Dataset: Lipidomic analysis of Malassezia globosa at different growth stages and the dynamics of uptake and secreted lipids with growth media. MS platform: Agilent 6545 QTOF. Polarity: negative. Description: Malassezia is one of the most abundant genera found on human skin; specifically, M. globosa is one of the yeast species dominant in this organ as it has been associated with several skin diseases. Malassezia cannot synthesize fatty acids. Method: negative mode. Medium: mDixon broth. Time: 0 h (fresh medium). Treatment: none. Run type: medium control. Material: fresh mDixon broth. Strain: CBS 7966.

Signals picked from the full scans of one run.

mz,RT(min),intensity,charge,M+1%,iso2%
426.266,1.47,1.0e3,-,-,-
169.834,1.48,1.9e3,-,-,-
249.150,1.48,1.7e3,-,-,-
146.964,1.48,1.2e3,-,-,-
171.831,1.48,1.2e3,-,-,-
169.160,1.48,1.1e3,-,-,-
241.162,1.48,1.0e3,-,-,-
363.256,1.49,1.1e3,-,-,-
157.872,1.49,1.1e3,-,-,-
465.285,1.49,1.0e3,-,-,-
202.019,1.50,1.3e3,-,-,-
127.897,1.51,9.7e2,-,-,-
133.009,1.53,2.2e3,-,-,-
542.279,1.53,1.5e3,-,-,-
583.279,1.53,1.2e3,-,-,-
263.166,1.53,1.0e3,-,-,-
758.491,1.54,2.8e3,1,51,-
523.291,1.54,2.6e3,1,45,57
520.254,1.54,1.4e3,-,-,-
522.295,1.54,1.2e3,-,-,-
507.280,1.54,1.2e3,-,-,-
335.224,1.54,1.2e3,-,-,-
309.207,1.54,1.1e3,-,-,-
769.491,1.54,2.4e3,1,42,25
555.330,1.54,2.4e3,1,29,-
478.287,1.54,2.4e3,-,-,-
503.263,1.54,1.7e3,1,33,-
575.292,1.54,1.5e3,-,-,-
337.207,1.54,1.4e3,-,-,-
606.327,1.54,1.3e3,1,42,-
569.143,1.54,1.1e3,-,-,-
375.044,1.54,1.0e3,-,-,-
535.172,1.54,9.8e2,-,-,-
909.514,1.55,2.0e3,1,46,-
127.113,1.55,1.7e3,-,-,-
843.563,1.55,1.7e3,1,64,-
520.292,1.55,1.7e3,-,-,-
339.236,1.55,1.6e3,-,-,-
533.175,1.55,1.5e3,-,-,-
825.554,1.55,1.3e3,1,79,-
